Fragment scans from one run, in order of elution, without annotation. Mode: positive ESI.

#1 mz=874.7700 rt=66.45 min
550.511 69
551.515 72
573.494 106
574.512 330
575.520 619
576.525 254
577.548 338
601.574 218
602.536 313
603.549 490
604.593 56
605.567 65
839.760 128
857.798 999

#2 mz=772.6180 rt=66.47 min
184.024 999
184.938 40
460.354 30
504.356 37
517.453 93
525.530 26
526.615 28
527.528 26
545.497 132
573.573 31
631.610 207
713.521 31
729.532 107
754.794 30

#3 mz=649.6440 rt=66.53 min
155.093 326
169.141 363
183.136 450
197.140 454
211.151 472
225.149 377
239.191 627
253.197 346
267.253 366
297.204 571
375.431 984
393.339 999
593.415 217
631.623 627

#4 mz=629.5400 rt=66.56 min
163.157 31
201.189 38
203.140 33
267.153 68
271.189 82
289.207 65
341.267 999
342.261 386
343.269 237
345.252 240
555.523 32
573.570 35
611.415 42
612.430 33

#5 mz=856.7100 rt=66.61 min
184.025 999
573.533 185
574.548 132
583.567 196
599.575 352
600.547 255
601.589 138
611.691 110
796.782 125
797.725 153
821.772 232
837.748 190
838.801 314
839.756 300

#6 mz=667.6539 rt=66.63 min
283.268 344
284.298 142
311.280 150
313.376 133
383.413 164
543.514 562
544.633 390
555.419 144
610.459 160
611.450 378
649.655 999
650.598 169
659.239 687
667.648 920

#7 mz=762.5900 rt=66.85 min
184.000 999
185.012 243
186.006 112
378.239 28
577.554 270
621.689 25

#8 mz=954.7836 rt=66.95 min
604.703 17
609.521 317
611.616 17
625.648 56
626.546 136
650.583 18
671.610 125
672.533 253
673.543 49
697.565 183
919.929 24
937.264 25
937.940 170
954.796 999

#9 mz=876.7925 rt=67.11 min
575.528 41
576.574 31
577.536 999
578.193 46
579.599 21
603.554 439
605.571 53
859.801 163

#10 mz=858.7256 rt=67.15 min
183.996 999
184.998 33
282.941 107
537.508 43
577.578 64
594.561 31
599.529 65
601.546 34
603.519 25
673.639 22
771.510 27
799.602 21
840.865 41
841.836 51

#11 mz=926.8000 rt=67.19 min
313.249 34
577.562 52
578.559 161
579.578 149
603.695 68
604.588 151
605.587 191
625.690 57
626.571 155
627.587 202
652.608 98
653.686 133
891.758 41
909.852 999

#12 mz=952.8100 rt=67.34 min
313.322 21
314.205 20
603.582 76
604.576 229
605.569 198
651.581 73
652.592 306
653.588 383
917.935 44
935.847 999

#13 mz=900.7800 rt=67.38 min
551.541 36
552.558 88
553.536 80
577.552 139
578.542 401
579.551 443
600.547 69
601.562 348
603.562 102
625.550 41
626.549 163
627.562 233
865.893 55
883.817 999

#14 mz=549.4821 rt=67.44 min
123.067 98
135.048 129
137.050 108
149.059 87
211.146 539
219.162 92
237.177 272
239.180 166
247.208 234
265.204 999
285.186 171
313.226 124
321.235 230
475.440 144

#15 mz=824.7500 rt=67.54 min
523.537 370
524.523 999
525.499 838
549.544 274
550.528 901
551.524 939
552.521 69
553.528 65
577.564 236
578.563 839
579.537 976
580.175 44
806.779 57
807.800 247

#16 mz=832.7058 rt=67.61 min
184.010 999
501.481 66
549.518 333
550.526 557
575.522 584
576.538 634
577.570 192
578.541 257
603.562 363
604.562 402
706.619 75
773.535 70
813.768 145
814.781 234

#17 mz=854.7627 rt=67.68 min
509.516 532
549.516 48
571.490 566
572.501 291
573.517 56
597.517 418
598.528 170
599.527 359
600.534 183
609.560 72
625.541 111
626.545 66
837.777 213
854.764 999

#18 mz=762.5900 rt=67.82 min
184.014 999
185.016 261
186.025 96
378.284 31
577.553 225
621.550 28
744.536 21
762.600 24

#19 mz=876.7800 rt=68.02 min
552.537 40
574.543 49
575.529 236
576.537 577
577.538 940
578.540 456
579.564 483
601.546 125
602.549 464
603.552 755
604.564 202
605.564 279
841.822 132
859.802 999

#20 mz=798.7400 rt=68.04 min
459.194 27
460.222 27
496.432 35
497.437 33
523.503 289
524.476 935
525.448 999
526.127 46
551.508 142
552.494 521
553.497 702

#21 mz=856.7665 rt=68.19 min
184.014 56
313.191 27
509.508 697
535.513 62
597.528 101
599.522 63
601.542 22
611.558 298
839.781 999

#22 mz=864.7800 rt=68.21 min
550.525 114
551.516 102
563.551 300
564.530 937
565.528 999
577.552 223
578.542 544
579.549 622
589.578 120
590.548 437
591.552 580
604.556 149
605.553 204
847.783 499

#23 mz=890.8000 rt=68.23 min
576.549 62
577.546 81
589.572 240
590.564 880
591.552 999
603.574 133
604.573 384
605.564 527
617.592 28
618.586 62
619.593 82
855.788 30
873.822 478
890.808 74

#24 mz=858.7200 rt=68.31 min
184.020 690
283.007 81
509.509 135
510.516 332
511.496 255
598.511 54
599.523 80
601.558 181
602.543 130
612.568 108
613.550 157
839.751 63
840.812 135
841.792 999

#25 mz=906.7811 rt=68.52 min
573.466 99
574.544 131
600.559 117
604.658 97
605.583 212
606.612 256
607.663 186
623.530 300
624.581 138
625.581 144
649.556 999
650.553 518
847.638 127
889.798 139

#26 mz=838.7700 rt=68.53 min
537.519 199
538.523 423
539.510 400
550.524 122
551.518 252
552.532 370
553.530 402
563.537 227
564.535 805
565.532 999
578.557 280
579.552 364
593.562 148
821.776 196

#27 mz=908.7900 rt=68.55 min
579.661 67
580.565 121
603.563 52
604.598 51
624.582 70
625.535 438
626.524 999
648.560 69
649.584 262
650.646 52
651.618 97
652.668 65
890.664 81
891.830 169

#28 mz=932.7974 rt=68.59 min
286.910 33
599.571 28
600.524 63
627.607 19
628.634 22
633.590 35
648.605 66
649.488 173
650.524 114
673.592 21
675.570 57
676.545 114
915.894 76
932.788 999

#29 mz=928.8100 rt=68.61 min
578.512 100
579.541 94
601.568 72
605.642 62
606.582 119
607.569 115
627.553 87
628.615 89
629.560 227
645.487 64
654.582 74
655.586 131
893.814 67
911.836 999

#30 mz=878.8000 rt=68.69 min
550.532 32
551.525 29
577.606 303
578.582 935
579.532 999
580.225 53
603.574 89
604.580 356
605.563 451
633.619 22
861.797 282

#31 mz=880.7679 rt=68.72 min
240.219 54
577.563 72
578.553 84
579.563 225
580.560 277
581.557 160
595.503 86
599.531 590
605.589 65
606.603 123
607.565 106
623.541 999
625.539 276
863.805 171

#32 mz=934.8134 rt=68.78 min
283.017 51
589.586 421
626.558 43
635.593 87
649.718 83
650.498 55
651.611 236
652.573 180
653.512 56
674.613 141
675.617 64
916.846 50
917.823 502
934.825 999

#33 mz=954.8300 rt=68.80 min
314.236 30
605.627 69
606.585 181
607.597 184
627.609 33
651.640 37
652.579 143
653.576 215
654.601 152
655.600 165
681.592 27
919.922 40
937.827 999
938.487 39

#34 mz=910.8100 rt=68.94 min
282.981 163
313.244 73
564.670 116
565.667 113
580.574 118
625.551 137
626.554 337
627.643 293
628.561 324
649.748 192
650.579 999
654.608 139
892.843 157
893.915 103

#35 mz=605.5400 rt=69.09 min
135.032 89
247.189 215
248.200 103
265.199 999
266.203 479
267.203 321
293.251 110
321.228 231
322.265 117
339.263 83
340.256 91
341.261 113
530.528 114
531.527 182

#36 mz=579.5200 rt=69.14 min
239.191 746
240.165 507
241.195 211
247.217 195
248.199 295
249.209 172
265.221 747
266.229 999
267.231 694
314.259 260
315.230 167
322.266 263
323.267 140
505.588 223

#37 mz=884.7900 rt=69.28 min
535.515 86
537.615 284
538.555 645
539.560 588
563.659 82
601.642 95
610.550 80
611.573 128
613.648 64
625.562 116
626.562 122
627.532 187
867.836 999
884.787 232

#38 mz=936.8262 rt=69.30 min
283.004 73
313.207 90
589.649 191
591.498 78
629.578 52
637.367 73
651.695 120
652.667 83
653.572 72
654.672 126
676.623 235
677.590 84
918.721 70
919.923 999

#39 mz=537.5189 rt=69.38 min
141.121 163
155.166 161
169.147 187
225.219 383
239.236 204
263.269 192
281.160 954
297.200 236
504.129 279
505.142 142
519.555 438
520.192 999
521.201 342
537.511 757

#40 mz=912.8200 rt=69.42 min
282.959 126
554.486 124
564.569 136
606.490 118
627.540 399
628.541 999
630.580 320
631.588 207
651.565 134
652.586 442
656.513 108
894.842 672
895.843 716
912.822 330

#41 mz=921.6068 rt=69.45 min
340.007 93
529.592 713
547.584 999
589.574 23
590.618 45
591.597 43
611.561 46
617.670 30
625.549 251
638.675 34
639.556 438
653.556 43
903.776 31
904.683 122

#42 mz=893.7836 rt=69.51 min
313.239 142
369.252 41
563.575 999
579.565 51
592.574 52
593.577 90
594.583 68
611.581 501
620.606 34
637.603 61
651.571 270
653.582 175
875.842 85
876.847 48

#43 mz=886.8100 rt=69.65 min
282.965 42
537.548 88
538.554 257
539.525 210
587.644 46
589.569 34
602.567 36
612.590 79
613.569 124
626.560 50
627.627 60
629.653 44
868.930 58
869.807 999

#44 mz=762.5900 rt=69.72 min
184.026 999
185.012 248
186.018 106
378.271 51
577.620 193
621.634 25
744.570 26

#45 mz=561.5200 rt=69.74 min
121.129 109
135.077 130
149.113 158
151.097 83
163.086 118
191.202 118
205.107 94
219.165 111
237.243 102
279.233 140
289.262 498
295.223 99
307.276 999
543.498 149

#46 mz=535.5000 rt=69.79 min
123.157 154
135.021 113
137.080 129
149.069 129
177.166 135
191.141 114
219.225 134
225.235 134
281.125 372
289.279 540
307.258 999
503.144 230
519.051 708
526.911 154

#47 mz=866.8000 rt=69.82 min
552.550 257
553.557 240
564.554 203
565.543 344
566.568 539
567.568 575
577.573 135
578.565 524
579.566 598
581.569 92
591.587 184
592.573 799
593.570 999
849.829 240

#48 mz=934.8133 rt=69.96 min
604.628 165
605.621 349
606.581 481
607.579 278
625.525 558
633.605 385
634.657 747
635.722 330
649.545 999
650.541 398
651.559 197
653.579 899
678.673 225
917.871 532

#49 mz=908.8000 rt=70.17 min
578.601 420
579.598 268
580.589 326
605.656 397
606.605 535
607.614 858
608.604 999
609.594 596
625.666 283
627.610 649
634.676 230
635.682 199
649.643 222
891.797 604

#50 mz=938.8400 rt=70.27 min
313.242 120
314.343 124
591.582 174
592.623 422
593.624 447
607.651 175
608.665 326
639.727 120
653.565 255
654.606 435
655.545 147
656.720 146
920.757 167
921.914 999

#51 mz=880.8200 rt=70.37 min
551.568 82
552.554 211
553.552 198
577.591 207
578.593 749
579.583 945
580.583 555
581.582 576
605.603 210
606.611 829
607.577 999
608.290 41
635.614 28
863.859 204

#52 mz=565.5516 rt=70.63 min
141.111 75
155.113 78
169.141 136
225.208 100
239.177 162
253.189 219
281.211 280
291.342 84
297.292 94
309.285 284
325.321 87
547.517 64
548.439 77
565.559 999

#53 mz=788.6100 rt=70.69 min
184.028 999
184.937 53
603.590 227
647.661 26

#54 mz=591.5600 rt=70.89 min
169.131 184
183.171 227
247.203 188
253.280 400
265.208 476
289.244 273
290.271 255
291.314 412
307.276 429
308.265 618
309.276 999
323.278 337
335.339 203
574.509 205

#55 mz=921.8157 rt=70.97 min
313.230 102
369.295 51
591.614 999
592.280 59
611.609 52
619.693 41
621.690 45
622.804 32
639.635 439
651.570 245
653.680 148
667.689 31
903.877 109
904.903 49

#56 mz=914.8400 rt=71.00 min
283.103 97
566.635 164
567.643 110
587.668 87
613.649 79
615.751 88
629.611 192
630.689 269
632.596 177
641.629 64
654.704 117
896.865 300
897.882 999
914.848 616

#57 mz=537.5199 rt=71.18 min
99.103 83
113.072 73
127.041 106
141.074 201
155.065 256
169.084 214
183.094 119
225.174 472
239.162 142
263.235 282
281.186 999
297.220 279
309.290 76
519.907 253

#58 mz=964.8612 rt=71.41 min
598.590 32
600.660 28
619.607 391
625.565 57
626.573 80
653.647 37
654.708 67
679.734 40
681.634 79
682.640 175
707.718 42
708.702 41
947.869 256
964.868 999

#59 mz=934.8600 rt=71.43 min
577.560 119
578.538 362
579.544 336
604.570 157
605.579 350
606.573 623
607.571 638
632.571 458
633.585 761
634.590 804
635.603 999
660.624 237
661.623 415
917.888 650

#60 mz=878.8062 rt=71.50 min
551.557 76
577.549 928
578.557 149
579.564 999
604.623 60
605.578 787
606.280 34
607.666 32
861.811 137

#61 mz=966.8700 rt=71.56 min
342.316 42
369.361 33
619.758 210
620.717 436
621.724 500
634.098 34
653.693 68
667.795 103
681.667 32
682.670 95
881.631 41
932.328 64
949.058 47
949.952 999

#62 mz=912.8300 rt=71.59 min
283.058 273
574.587 181
599.665 161
600.661 169
601.690 179
602.647 439
627.533 582
628.666 999
630.672 385
651.698 189
652.602 868
655.719 363
656.670 946
895.779 207

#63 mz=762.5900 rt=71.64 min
184.032 999
184.993 263
186.011 114
378.366 40
577.543 234
621.608 23

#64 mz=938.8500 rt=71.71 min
593.670 939
600.805 194
625.590 329
626.545 416
627.612 448
628.616 512
653.576 546
654.631 684
655.600 467
656.661 999
678.695 240
681.556 248
682.612 381
921.901 498

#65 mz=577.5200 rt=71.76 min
135.075 91
137.102 62
149.103 73
151.089 61
165.108 69
237.197 56
239.175 506
247.234 237
265.207 999
303.268 66
307.266 57
313.255 139
321.246 263
503.531 164

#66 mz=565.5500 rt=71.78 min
127.059 203
141.181 189
155.187 222
169.207 372
183.126 207
225.235 242
239.256 367
253.214 549
257.245 135
281.286 393
291.311 344
297.238 279
309.244 999
547.528 152

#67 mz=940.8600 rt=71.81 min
591.790 409
593.550 126
594.613 531
595.691 773
627.798 180
639.642 167
641.708 154
654.623 290
657.790 130
658.594 152
667.710 181
855.731 169
923.351 322
923.971 999

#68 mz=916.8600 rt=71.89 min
591.626 114
603.556 610
617.600 999
628.629 99
631.532 111
634.690 192
659.557 201
660.603 198
662.195 154
721.862 161
780.597 117
857.892 82
898.745 205
899.908 851

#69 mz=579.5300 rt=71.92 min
123.050 266
137.107 131
151.119 151
165.144 89
239.216 999
240.241 193
249.217 236
265.271 140
266.298 179
267.234 807
323.281 97
327.116 86
561.591 118
571.176 334

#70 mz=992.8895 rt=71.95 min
579.703 57
645.694 293
647.000 48
663.810 47
693.681 49
707.921 52
710.706 55
721.642 64
735.761 88
857.024 106
907.902 53
908.606 52
975.362 116
975.997 999

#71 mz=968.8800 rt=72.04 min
609.716 38
619.801 90
620.625 135
621.782 78
630.676 47
640.394 78
641.659 39
669.655 102
687.583 100
715.717 41
762.214 45
799.040 71
950.910 102
951.935 999

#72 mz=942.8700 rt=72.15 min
593.757 65
594.653 105
595.582 62
615.677 106
637.785 70
641.710 82
643.638 72
657.801 65
659.677 345
686.762 74
687.612 182
883.497 96
924.730 155
925.896 999

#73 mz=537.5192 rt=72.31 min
127.071 139
141.123 189
155.125 272
183.196 110
225.205 460
239.227 138
263.304 267
281.239 999
282.184 100
297.318 346
309.333 86
504.221 165
520.106 688
521.118 230

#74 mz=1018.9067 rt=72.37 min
649.601 47
651.633 50
673.762 999
719.740 112
735.763 40
917.535 20
933.630 27
1001.185 41
1001.941 655

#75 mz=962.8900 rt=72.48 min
577.557 335
578.566 911
579.572 702
606.620 268
607.598 265
635.671 132
660.617 179
661.663 496
662.657 847
663.661 999
687.705 122
688.683 552
689.691 842
945.935 686

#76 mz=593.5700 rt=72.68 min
155.101 196
169.135 222
183.225 182
225.240 154
253.264 267
281.257 285
291.284 194
309.268 649
310.321 390
311.315 268
324.394 181
337.418 329
575.415 189
585.102 999

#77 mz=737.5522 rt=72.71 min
184.061 562
210.933 235
263.239 999
283.110 306
301.285 227
425.464 255
475.267 331
583.560 198
601.597 381
613.502 383
663.516 376
681.646 185
719.584 938
720.606 315

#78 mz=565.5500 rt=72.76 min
127.160 145
141.098 157
155.053 225
169.143 327
183.197 289
197.175 235
239.196 279
253.283 410
257.306 107
281.258 231
291.274 355
297.331 349
309.282 999
547.585 101

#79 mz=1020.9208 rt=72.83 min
663.723 132
671.191 21
673.736 370
674.669 30
719.997 27
721.091 34
721.887 254
733.775 20
839.846 24
1003.019 39
1003.959 999
1004.990 22

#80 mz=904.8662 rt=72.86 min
577.543 257
603.567 391
604.544 112
605.578 999
631.624 150
887.869 199

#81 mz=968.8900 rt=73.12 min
621.750 310
622.747 278
623.713 232
639.423 74
640.337 111
647.820 96
685.774 71
712.708 80
883.826 154
907.834 120
909.429 77
951.094 282
952.041 999
953.044 91

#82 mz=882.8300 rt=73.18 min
551.550 20
552.598 54
553.537 57
579.567 264
580.557 937
581.555 999
582.266 39
607.592 75
608.602 278
609.602 316
882.839 27

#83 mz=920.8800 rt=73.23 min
311.279 288
593.762 286
595.473 350
605.601 526
607.791 445
618.104 342
619.737 463
621.741 811
647.670 620
649.639 383
661.618 300
789.719 297
902.783 602
903.862 999

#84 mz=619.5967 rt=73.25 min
135.127 70
165.124 65
191.139 58
219.152 49
233.199 57
247.207 61
281.276 94
289.276 49
297.235 67
345.351 454
363.354 999
373.390 201
391.395 377
619.601 148

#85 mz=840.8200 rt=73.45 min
184.083 227
236.058 181
539.462 114
565.678 286
566.608 968
567.584 999
585.579 125
655.655 952
755.638 131
781.561 382
782.628 179
805.970 116
822.731 214
823.673 336

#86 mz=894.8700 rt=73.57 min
537.543 110
551.559 231
565.620 303
579.631 196
593.643 468
607.652 255
613.640 92
620.672 206
621.617 999
635.663 209
649.679 95
809.633 107
810.839 94
877.821 333

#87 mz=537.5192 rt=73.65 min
99.102 65
127.072 105
141.075 158
155.181 196
169.193 120
225.199 390
239.152 103
263.238 247
281.206 999
282.172 148
297.197 279
504.225 166
520.037 851
520.961 247

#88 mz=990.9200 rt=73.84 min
577.661 51
578.596 69
603.612 97
604.580 473
605.588 434
606.706 119
607.660 110
663.696 55
688.739 115
689.664 377
690.722 755
691.691 999
717.735 92
974.045 330

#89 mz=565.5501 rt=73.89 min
113.155 165
127.075 182
141.117 425
155.130 264
169.118 288
183.155 272
225.216 336
239.225 187
253.296 496
281.293 715
291.309 391
297.256 490
309.282 999
547.440 179

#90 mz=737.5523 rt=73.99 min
184.032 428
263.298 964
369.362 292
475.387 999
509.714 226
591.627 272
597.524 235
601.622 488
625.495 222
639.684 224
663.473 842
664.258 224
677.541 250
719.660 527

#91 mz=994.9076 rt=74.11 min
311.260 51
626.579 80
649.628 999
661.722 46
693.814 55
710.142 81
712.039 72
712.732 74
721.724 58
909.643 120
910.635 73
976.938 100
978.048 331
994.919 693

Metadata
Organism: Homo sapiens
Instrument: LTQ Orbitrap Velos
Preparation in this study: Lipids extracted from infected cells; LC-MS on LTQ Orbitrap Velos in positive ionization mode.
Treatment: mock infection
Dose: MOI 5
Material: cells
Strain: 2B4
Method: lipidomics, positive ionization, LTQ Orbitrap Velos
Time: 72 h post-infection
Project: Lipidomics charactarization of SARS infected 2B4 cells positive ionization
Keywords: proteomics
